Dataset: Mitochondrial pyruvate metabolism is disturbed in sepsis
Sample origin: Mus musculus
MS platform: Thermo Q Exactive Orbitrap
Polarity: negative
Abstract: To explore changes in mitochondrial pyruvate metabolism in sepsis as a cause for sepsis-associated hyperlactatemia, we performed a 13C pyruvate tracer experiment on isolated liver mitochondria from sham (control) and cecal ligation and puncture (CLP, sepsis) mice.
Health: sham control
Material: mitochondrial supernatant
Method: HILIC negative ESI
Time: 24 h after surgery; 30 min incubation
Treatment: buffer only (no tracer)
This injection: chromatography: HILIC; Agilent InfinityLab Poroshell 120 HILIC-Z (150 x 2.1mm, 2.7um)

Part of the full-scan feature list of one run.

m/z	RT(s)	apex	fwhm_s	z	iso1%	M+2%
471.307	1387	4.5e5	18	-	-	-
326.068	1387	3.9e5	16	-	-	-
252.087	1387	3.3e5	25	-	-	-
159.894	1387	3.2e5	13	-	-	-
238.144	1388	3.9e6	78	1	14	-
388.196	1388	3.6e5	34	-	-	-
336.147	1388	3.6e5	18	-	-	-
465.296	1388	4.1e5	13	-	-	-
482.294	1388	3.4e5	16	-	-	-
476.281	1388	3.2e5	9	-	-	-
453.296	1389	9.0e6	11	1	26	-
129.111	1389	2.1e6	16	-	-	-
227.142	1389	1.6e6	15	-	-	-
415.243	1389	5.3e5	13	-	-	-
493.327	1389	4.6e5	22	-	-	-
248.165	1389	3.9e5	28	-	-	-
439.317	1389	3.3e5	17	-	-	-
555.329	1389	3.3e5	14	-	-	-
315.227	1389	3.1e5	24	-	-	-
525.318	1389	3.1e5	26	-	-	-
467.312	1389	3.0e5	10	-	-	-
209.105	1389	1.1e6	30	-	-	-
523.339	1389	3.3e5	14	-	-	-
322.131	1390	1.5e6	16	-	-	-
220.134	1390	7.7e5	25	-	-	-
450.234	1390	3.5e5	18	-	-	-
509.323	1390	3.4e5	24	-	-	-
483.270	1390	3.0e5	15	-	-	-
436.218	1391	3.4e6	18	1	16	-
226.139	1391	3.1e6	14	-	-	-
481.291	1391	1.3e6	15	-	-	-
475.278	1391	1.0e6	12	-	-	-
497.322	1391	5.2e5	15	-	-	-
386.253	1391	4.4e5	15	-	-	-
309.149	1391	3.6e5	18	-	-	-
229.151	1391	3.3e5	10	-	-	-
342.154	1391	3.3e5	113	-	-	-
73.029	1392	3.5e6	11	-	-	-
525.354	1392	1.2e6	17	1	28	-
286.128	1392	9.4e5	91	-	-	-
165.056	1392	5.6e5	15	-	-	-
401.264	1392	3.5e5	13	-	-	-
311.121	1392	3.1e5	14	-	-	-
260.149	1392	1.1e7	19	1	13	-
226.150	1392	2.5e6	8	1	13	-
580.433	1392	6.4e5	13	-	-	-
450.296	1392	5.9e5	12	-	-	-
226.154	1392	4.9e5	13	-	-	-
179.108	1392	3.2e5	30	-	-	-
308.146	1393	2.1e6	18	-	-	-
513.318	1393	3.6e5	25	-	-	-
270.243	1393	6.3e6	21	-	-	-
223.145	1393	5.2e6	20	-	-	-
271.165	1393	6.1e5	36	-	-	-
509.286	1393	3.7e5	9	-	-	-
507.344	1394	1.9e6	17	1	33	-
354.063	1394	1.0e6	15	-	-	-
226.152	1394	9.2e5	9	-	-	-
256.146	1395	3.2e5	13	-	-	-
328.247	1395	9.5e5	24	-	-	-
226.155	1395	3.5e5	7	-	-	-
255.142	1396	5.6e6	17	-	-	-
271.246	1396	1.0e6	20	-	-	-
215.092	1396	3.1e5	16	-	-	-
539.333	1397	5.0e5	21	-	-	-
334.177	1397	3.2e5	47	-	-	-
353.279	1397	8.1e6	19	1	22	3
172.134	1397	5.2e5	27	-	-	-
251.175	1397	3.5e5	23	-	-	-
117.925	1397	3.2e5	134	-	-	-
244.118	1398	1.5e6	24	-	-	-
225.100	1398	7.8e5	13	-	-	-
224.148	1398	7.0e5	20	-	-	-
99.009	1399	8.0e5	9	-	-	-
282.133	1400	4.2e6	17	1	14	-
201.113	1400	1.9e6	21	-	-	-
262.180	1400	1.0e6	23	-	-	-
325.175	1400	8.5e5	20	-	-	-
315.118	1400	8.3e5	17	-	-	-
271.154	1401	1.0e6	21	-	-	-
181.106	1403	3.1e5	13	-	-	-
100.077	1403	4.9e5	39	-	-	-
372.201	1404	9.4e5	24	-	-	-
373.232	1404	3.2e5	37	-	-	-
314.196	1404	2.5e6	18	1	18	-
301.212	1404	1.5e6	24	-	-	-
224.092	1404	1.4e6	16	-	-	-
314.159	1404	1.4e6	61	1	18	-
348.156	1404	3.6e5	24	-	-	-
337.248	1404	3.3e5	13	-	-	-
210.113	1405	6.5e6	17	-	-	-
180.103	1405	2.5e6	18	-	-	-
164.084	1405	3.4e5	17	-	-	-
280.118	1405	3.3e5	12	-	-	-
300.144	1406	1.1e6	40	-	-	-
338.268	1406	3.7e5	13	-	-	-
99.009	1407	8.2e5	7	-	-	-
198.088	1407	7.6e5	14	-	-	-
297.180	1407	4.8e5	20	-	-	-
244.154	1408	4.9e6	22	1	14	-
298.164	1408	1.6e6	75	-	-	-
241.191	1408	9.6e5	39	-	-	-
185.118	1408	8.6e5	29	-	-	-
209.137	1408	3.0e5	57	-	-	-
283.210	1410	3.1e5	27	-	-	-
139.076	1411	4.7e6	20	1	9	-
379.295	1411	1.2e6	18	-	-	-
212.137	1411	2.4e6	22	-	-	-
221.129	1411	3.6e5	24	-	-	-
282.206	1412	1.3e6	36	-	-	-
258.170	1413	1.0e6	37	-	-	-
215.128	1414	4.4e6	16	1	12	-
342.226	1414	9.9e5	37	1	22	-
206.118	1415	3.2e6	20	1	13	-
196.098	1415	2.0e6	32	1	13	-
99.009	1415	9.4e5	18	-	-	-
251.115	1415	9.3e5	16	-	-	-
192.103	1415	3.0e5	36	-	-	-
343.258	1416	2.6e6	32	1	20	-
283.238	1416	9.2e5	31	-	-	-
329.206	1416	6.2e5	20	-	-	-
226.150	1416	4.7e5	9	-	-	-
316.138	1416	3.2e5	101	-	-	-
339.299	1416	1.3e6	28	1	25	-
223.082	1416	1.2e6	124	-	-	-
169.050	1416	3.5e5	57	-	-	-
375.276	1417	4.5e5	25	-	-	-
299.196	1419	3.4e5	62	-	-	-
127.113	1419	1.8e6	17	-	-	-
137.061	1419	3.2e5	58	-	-	-
356.169	1419	3.1e5	91	-	-	-
199.097	1420	8.9e5	19	-	-	-
271.129	1420	3.2e5	17	-	-	-
384.201	1420	3.1e5	24	-	-	-
385.269	1421	4.1e5	24	-	-	-
238.108	1422	1.1e6	28	-	-	-
332.162	1422	5.1e5	18	-	-	-
264.136	1422	4.2e5	22	-	-	-
313.248	1422	4.0e5	30	-	-	-
212.165	1422	8.9e6	25	1	12	-
181.123	1422	4.6e5	32	-	-	-
273.181	1422	3.9e5	26	-	-	-
323.196	1422	3.9e5	49	-	-	-
265.131	1422	3.6e5	17	-	-	-
267.147	1422	3.0e5	20	-	-	-
316.167	1423	8.6e5	18	-	-	-
273.189	1423	4.3e5	33	-	-	-
358.185	1423	3.0e5	108	-	-	-
208.097	1425	7.0e5	40	-	-	-
252.087	1425	6.3e5	15	-	-	-
412.325	1425	3.4e5	15	-	-	-
295.201	1426	7.5e5	29	-	-	-
283.165	1426	3.4e5	47	-	-	-
168.139	1427	1.1e6	29	-	-	-
99.009	1427	8.3e5	5	-	-	-
343.185	1427	6.7e5	19	-	-	-
344.169	1427	4.8e5	75	-	-	-
211.097	1427	3.2e5	23	-	-	-
224.165	1428	1.5e6	34	-	-	-
368.206	1428	3.1e5	25	-	-	-
411.321	1429	1.2e6	16	-	-	-
400.325	1429	1.1e6	31	-	-	-
357.274	1429	4.0e5	59	-	-	-
184.098	1430	2.2e6	19	-	-	-
129.092	1430	1.6e6	23	-	-	-
142.095	1430	9.0e5	22	-	-	-
264.123	1430	1.5e6	19	1	15	-
270.134	1431	6.4e6	17	1	15	-
253.155	1431	3.1e6	27	1	14	-
207.150	1431	2.8e6	30	1	14	-
210.066	1431	4.3e5	68	-	-	-
343.222	1431	3.9e5	17	-	-	-
220.097	1432	2.2e6	13	-	-	-
287.196	1432	8.0e5	25	-	-	-
276.136	1432	4.7e5	13	-	-	-
327.227	1432	4.3e5	16	-	-	-
322.164	1432	3.5e5	26	-	-	-
385.305	1432	3.1e5	32	-	-	-
141.092	1433	1.0e7	26	-	-	-
300.180	1433	9.4e6	17	1	17	-
399.321	1433	4.7e6	29	-	-	-
209.067	1433	3.7e6	136	-	-	-
285.253	1433	6.5e5	22	-	-	-
467.312	1433	4.5e5	13	-	-	-
213.113	1433	7.6e6	13	1	11	-
274.129	1433	1.3e6	26	-	-	-
169.123	1433	1.2e6	13	-	-	-
99.009	1433	8.0e5	7	-	-	-
223.153	1433	4.1e5	26	-	-	-
260.149	1434	5.8e6	13	1	14	-
225.113	1434	6.3e5	34	-	-	-
397.306	1434	3.2e5	21	-	-	-
299.232	1435	6.8e5	26	-	-	-
355.222	1435	3.9e5	29	-	-	-
269.194	1435	3.7e5	29	-	-	-
206.155	1435	3.6e5	26	-	-	-
242.175	1436	8.7e6	19	1	16	-
313.212	1436	2.9e6	22	-	-	-
123.081	1436	1.5e6	17	-	-	-
222.149	1437	2.8e6	25	-	-	-
